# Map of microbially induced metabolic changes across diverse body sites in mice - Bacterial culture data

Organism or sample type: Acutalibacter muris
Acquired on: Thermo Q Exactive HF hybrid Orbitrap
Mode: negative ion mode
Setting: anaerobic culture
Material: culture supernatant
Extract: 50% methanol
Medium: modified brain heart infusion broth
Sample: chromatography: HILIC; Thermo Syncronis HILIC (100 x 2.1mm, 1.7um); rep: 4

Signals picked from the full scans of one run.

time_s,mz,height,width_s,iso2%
286,422.170,6.6e4,4,-
286,216.035,4.1e4,3,-
286,651.327,3.9e4,7,-
286,305.113,3.3e4,6,-
286,411.223,2.4e4,14,-
286,362.874,2.4e4,100,-
286,314.991,2.0e4,13,-
286,359.144,1.9e4,4,-
286,455.249,1.7e4,8,-
286,272.956,1.5e4,10,-
286,201.967,1.4e4,9,-
286,182.009,1.4e4,24,-
286,224.078,1.4e4,4,-
286,373.161,1.2e4,2,-
287,85.012,3.0e4,15,-
287,170.023,2.6e4,5,-
287,169.025,2.4e4,39,-
287,231.944,2.3e4,6,-
287,89.008,1.6e4,12,-
288,128.045,3.2e4,7,-
288,63.992,1.6e4,17,-
288,98.949,1.6e4,19,-
288,130.050,1.5e4,21,-
288,271.985,1.5e4,12,-
288,265.146,1.4e4,15,-
288,231.097,1.3e4,11,-
288,335.001,1.3e4,9,-
288,211.071,1.3e4,5,-
288,318.736,1.1e5,20,-
288,190.071,6.7e4,5,-
288,211.996,6.0e4,13,-
288,306.967,5.6e4,15,-
288,358.142,4.7e4,4,-
288,61.997,3.6e4,9,-
288,309.094,3.1e4,7,-
288,393.186,2.9e4,6,-
288,212.001,2.6e4,4,-
288,245.113,2.4e4,6,-
288,165.990,2.4e4,15,-
288,231.955,2.0e4,15,-
288,248.039,1.3e4,4,-
288,270.145,1.1e4,5,-
289,273.964,9.5e4,17,12
289,256.118,7.8e4,10,-
289,344.108,4.5e4,12,-
289,146.923,4.0e4,5,-
289,114.027,3.9e4,11,-
289,240.048,3.4e4,16,-
289,424.029,2.5e4,7,-
289,347.045,2.5e4,12,-
289,165.040,2.3e4,9,-
289,68.995,1.4e4,5,-
289,423.196,1.1e4,4,-
289,333.998,1.2e5,11,-
289,388.186,8.4e4,4,-
289,85.029,7.9e4,9,-
289,185.056,7.3e4,6,-
289,338.170,6.6e4,5,-
289,125.024,4.0e4,10,-
289,270.090,3.9e4,11,-
289,421.181,3.2e4,8,-
289,547.166,3.2e4,6,-
289,96.960,3.1e4,20,-
289,95.013,2.8e4,11,-
289,159.869,2.7e4,2,-
289,185.949,2.6e4,4,-
289,243.134,2.6e4,9,-
289,312.975,2.1e4,12,-
289,207.050,1.9e4,3,-
289,373.123,1.9e4,5,-
289,244.055,1.7e4,9,-
289,359.001,1.6e4,9,-
289,406.142,1.5e4,2,-
289,381.084,1.4e4,7,-
289,518.233,1.4e4,3,-
289,183.969,1.2e4,11,-
289,229.915,1.1e4,23,-
290,292.869,6.1e4,21,-
290,310.076,4.1e4,6,-
290,227.053,3.1e4,11,-
290,129.975,3.1e4,9,-
290,290.954,2.3e4,16,-
290,248.920,2.2e4,21,-
290,517.228,1.6e4,3,-
290,436.180,1.5e4,7,-
290,129.936,1.4e4,8,-
290,361.008,1.4e4,10,-
290,218.066,1.2e4,8,-
291,130.014,1.1e5,5,-
291,162.048,4.3e4,10,-
291,144.038,3.0e4,10,-
291,158.938,3.0e4,11,-
291,285.144,2.3e4,12,-
291,144.991,2.2e4,3,-
291,173.925,1.5e4,16,-
291,229.959,5.5e4,12,-
291,185.948,3.6e4,3,-
291,309.042,3.1e4,4,-
291,222.829,2.6e4,7,-
291,278.069,2.5e4,6,-
291,264.009,2.1e4,19,-
291,273.977,1.8e4,11,-
291,293.113,1.6e4,4,-
291,151.996,1.6e4,38,-
291,273.108,1.6e4,6,-
291,286.880,1.6e4,7,-
291,427.196,1.4e4,4,-
292,347.093,7.4e4,19,-
292,128.007,6.0e4,3,-
292,146.965,4.9e4,8,-
292,441.197,4.3e4,7,-
292,369.114,3.6e4,44,-
292,207.918,3.5e4,8,-
292,224.826,2.9e4,5,-
292,184.072,2.3e4,7,-
292,387.139,2.2e4,5,-
292,101.980,2.1e4,9,-
292,119.946,1.5e4,10,-
292,259.129,1.2e4,12,-
292,226.823,1.1e4,4,-
293,163.928,1.2e4,10,-
293,375.150,8.7e4,6,-
293,313.158,5.6e4,7,-
293,249.807,4.0e4,3,-
293,293.048,3.3e4,11,-
293,114.948,2.1e4,14,-
293,237.079,1.5e4,8,-
293,174.001,1.2e4,5,-
293,313.879,1.1e4,13,-
294,159.868,2.7e4,4,-
294,332.112,2.0e4,4,-
294,99.925,1.1e5,12,-
294,395.129,9.5e4,6,-
294,160.007,3.5e4,5,-
294,366.090,2.5e4,5,-
294,328.150,2.3e4,8,-
294,311.881,2.1e4,14,-
294,244.849,1.5e4,13,-
294,340.069,1.2e4,4,-
295,283.053,3.6e4,7,-
295,187.071,3.4e4,8,-
295,197.056,2.6e4,5,-
295,300.082,1.9e4,6,-
295,397.207,1.8e4,10,-
296,146.923,8.1e4,8,-
296,115.039,3.0e4,9,-
296,246.846,1.8e4,13,-
296,127.051,1.6e4,7,-
296,239.027,1.4e4,7,-
296,322.064,1.2e4,6,-
296,141.959,1.2e4,9,-
296,395.228,1.2e4,5,-
296,193.815,1.2e4,13,-
297,305.068,1.2e5,4,-
297,404.181,5.1e4,4,-
297,600.247,4.1e4,13,-
297,356.127,4.0e4,10,-
297,339.896,3.5e4,14,-
297,351.103,3.2e4,6,-
297,303.919,2.9e4,20,-
297,201.801,2.4e4,13,-
297,305.916,2.2e4,13,-
297,413.181,1.8e4,5,-
297,220.813,1.8e4,15,-
297,218.816,1.7e4,15,-
297,246.097,1.6e4,11,-
297,326.108,1.4e4,6,-
297,390.114,1.3e4,3,-
297,229.938,1.2e4,19,-
298,508.275,3.3e4,7,-
298,345.129,2.4e4,6,-
298,117.030,1.8e4,5,-
298,125.046,1.8e4,6,-
298,340.150,1.8e4,5,-
298,317.134,1.7e4,6,-
298,396.114,5.8e4,6,-
298,406.142,5.1e4,4,-
298,118.924,1.7e4,18,-
299,159.869,4.2e4,5,-
299,341.893,2.9e4,18,-
299,74.024,1.8e4,7,-
299,268.069,1.6e4,6,-
299,305.046,1.3e4,5,-
300,303.049,4.4e4,5,-
300,397.171,3.2e4,4,-
300,447.135,3.0e4,6,-
300,330.068,2.4e4,5,-
300,418.096,1.2e4,5,-
300,461.181,1.1e4,3,-
300,241.082,9.7e4,5,-
300,348.131,8.2e4,4,30
300,335.059,6.9e4,6,-
300,352.088,4.5e4,6,-
300,456.179,3.8e4,5,-
300,259.815,1.6e4,14,-
300,413.002,1.6e4,6,-
300,275.087,1.3e4,6,-
300,440.067,1.3e4,4,-
301,373.123,6.3e4,4,-
301,132.030,6.2e4,20,-
301,319.095,5.8e4,4,-
301,255.821,5.0e4,16,-
301,745.354,3.5e4,11,-
301,68.014,2.1e4,14,-
301,226.082,1.9e4,6,-
301,277.085,1.3e4,4,-
301,168.066,1.3e4,8,-
301,552.178,1.3e4,5,-
301,427.197,1.2e4,3,-
302,223.071,7.0e4,3,-
302,246.061,5.1e4,7,-
302,180.066,5.0e4,3,-
302,257.818,4.9e4,15,-
303,209.066,2.4e4,49,-
303,411.223,2.1e4,5,-
303,353.108,1.9e4,6,-
303,375.129,1.9e4,6,-
303,419.155,1.7e4,4,-
303,242.102,1.6e4,16,-
303,336.118,1.0e5,5,-
303,334.116,3.8e4,6,29
303,326.090,3.2e4,5,-
303,230.012,1.6e4,7,-
303,383.155,1.6e4,5,-
304,249.807,7.5e4,10,-
305,283.067,1.2e5,5,-
305,346.139,5.8e4,4,-
305,181.071,3.1e4,13,-
305,582.312,2.5e4,3,-
305,361.135,2.3e4,5,-
305,167.836,2.2e4,14,-
305,187.024,9.2e4,8,-
305,185.949,4.4e4,15,-
305,381.084,2.9e4,6,-
305,397.207,2.4e4,6,-
305,169.833,2.2e4,14,-
305,230.066,2.2e4,8,-
305,187.860,1.7e4,12,-
305,201.039,1.4e4,6,-
307,184.072,1.0e5,6,-
307,228.098,8.8e4,6,-
307,375.139,1.2e4,6,-
308,160.841,7.3e4,10,-
308,455.213,2.5e4,5,-
308,115.020,1.6e4,16,-
308,128.008,1.3e4,5,-
308,89.040,1.2e4,15,-
308,189.857,1.2e4,12,-
308,174.040,3.9e4,10,-
308,299.918,1.3e4,15,-
309,311.079,4.0e4,3,30
309,338.098,3.4e4,3,-
309,360.118,3.2e4,4,-
309,324.155,1.6e4,7,-
309,377.027,1.5e4,4,-
309,404.144,1.2e4,3,-
309,382.100,1.1e4,3,-
310,343.089,1.2e5,4,-
310,218.066,7.6e4,6,-
310,159.029,5.9e4,5,-
310,390.165,4.1e4,4,-
310,445.153,3.8e4,4,-
310,551.212,3.1e4,3,-
310,186.040,2.9e4,6,-
310,421.032,1.8e4,3,-
310,560.208,1.5e4,3,-
310,276.099,1.4e4,3,-
310,375.027,1.3e4,3,-
310,179.100,1.3e4,15,-
310,260.022,1.2e5,4,-
310,241.082,8.1e4,6,-
310,562.247,5.0e4,5,-
310,136.861,3.5e4,30,-
310,217.034,3.4e4,4,-
310,220.027,2.2e4,12,-
310,441.233,2.2e4,4,-
310,530.236,2.2e4,6,-
310,495.257,1.9e4,5,-
310,243.134,1.8e4,11,-
310,153.000,1.6e4,5,-
310,594.184,1.4e4,3,-
310,191.928,1.4e4,46,-
310,157.050,1.2e4,11,-
310,140.035,1.1e4,6,-
310,112.040,1.1e4,7,-
311,319.982,6.4e4,9,-
311,200.055,6.3e4,8,-
311,176.056,4.2e4,7,-
311,535.184,3.8e4,3,-
311,370.079,3.3e4,5,-
311,309.100,7.8e4,9,-
311,278.979,6.7e4,12,-
311,295.051,6.3e4,4,-
311,142.050,6.3e4,17,-
311,125.024,5.8e4,10,-
311,95.013,5.7e4,7,-
311,228.797,5.5e4,34,-
311,290.033,4.3e4,4,-
311,158.938,4.1e4,11,-
311,89.008,2.7e4,16,-
311,309.021,1.5e4,12,-
311,362.995,1.4e4,4,-
311,107.034,1.4e4,9,-
311,386.986,1.3e4,3,-
311,294.097,1.2e4,7,-
312,322.070,5.6e4,4,-
312,218.959,3.6e4,10,-
312,360.999,3.3e4,4,-
312,260.074,3.3e4,4,-
312,165.040,3.0e4,9,-
312,260.071,3.0e4,4,-
312,317.033,2.8e4,4,-
312,358.999,2.5e4,4,-
312,83.013,1.4e4,7,-
313,226.799,6.5e4,14,-
313,344.090,5.8e4,4,-
313,102.933,4.8e4,9,-
313,207.050,4.2e4,5,-
313,185.027,3.7e4,8,-
313,293.048,3.4e4,10,-
313,544.180,3.0e4,4,-
313,405.004,2.8e4,4,-
313,114.948,2.7e4,10,-
313,89.040,2.7e4,12,-
313,343.035,2.6e4,4,-
313,284.124,2.5e4,12,-
313,404.181,2.2e4,4,-
313,290.102,2.0e4,8,-
313,133.991,2.0e4,6,-
313,388.117,1.6e4,4,-
313,297.048,1.6e4,4,-
313,409.207,1.6e4,10,-
313,366.072,1.5e4,5,-
313,395.049,1.3e4,5,-
313,228.054,1.2e4,4,-
313,395.129,1.2e4,7,-
313,157.061,4.3e4,6,-
313,255.071,3.6e4,8,-
313,337.124,2.1e4,5,-
313,138.859,2.0e4,15,-
313,136.991,1.7e4,7,-
313,285.144,1.7e4,6,-
313,258.006,1.5e4,4,-
313,407.165,1.4e4,10,-
313,97.029,1.4e4,9,-
313,485.259,1.3e4,7,-
313,167.082,1.2e4,3,-
314,330.111,5.4e4,4,-
314,366.107,3.2e4,8,-
314,104.928,2.0e4,15,-
314,256.129,2.0e4,6,-
314,136.909,1.9e4,39,-
314,189.039,1.6e4,6,-
314,547.166,1.5e4,4,-
314,323.977,1.4e4,10,-
314,223.045,1.4e4,16,-
314,241.001,1.3e4,6,-
314,272.124,1.3e4,8,-
314,310.101,1.3e4,9,-
314,73.029,1.2e4,5,-
314,214.071,1.2e4,7,-
314,332.107,1.2e4,18,-
314,182.056,1.1e4,6,-
315,240.050,3.5e4,4,-
315,483.244,2.1e4,9,-
315,455.213,2.0e4,5,-
315,99.008,1.6e4,17,-
315,160.923,1.2e4,10,-
315,102.956,7.6e4,36,-
315,455.249,2.9e4,5,-
315,188.932,2.8e4,41,-
315,189.931,1.8e4,40,-
315,177.040,1.7e4,23,-
315,239.996,1.4e4,3,-
315,575.200,1.3e4,3,-
316,342.165,9.6e4,4,-
316,207.050,5.1e4,3,-
316,422.140,2.6e4,5,-
316,280.980,1.8e4,12,-
316,114.989,1.2e4,27,-
316,429.179,1.2e4,5,-
316,148.938,1.1e4,30,-
316,326.985,1.1e4,11,-
317,113.988,2.9e4,37,-
317,334.116,2.0e4,4,-
317,88.988,1.9e4,65,-
317,278.069,1.7e4,7,-
317,191.931,1.6e4,33,-
317,321.108,1.1e4,5,-
317,310.064,3.6e4,5,-
317,366.126,1.1e4,3,-
318,180.972,4.9e4,25,-
318,102.933,3.5e4,15,-
318,222.043,2.4e4,7,-
318,383.192,1.9e4,6,-
318,227.048,1.1e4,3,-
319,157.869,4.3e4,21,-
319,256.058,3.3e4,5,-
319,180.899,3.1e4,39,-
319,263.102,1.7e4,6,-
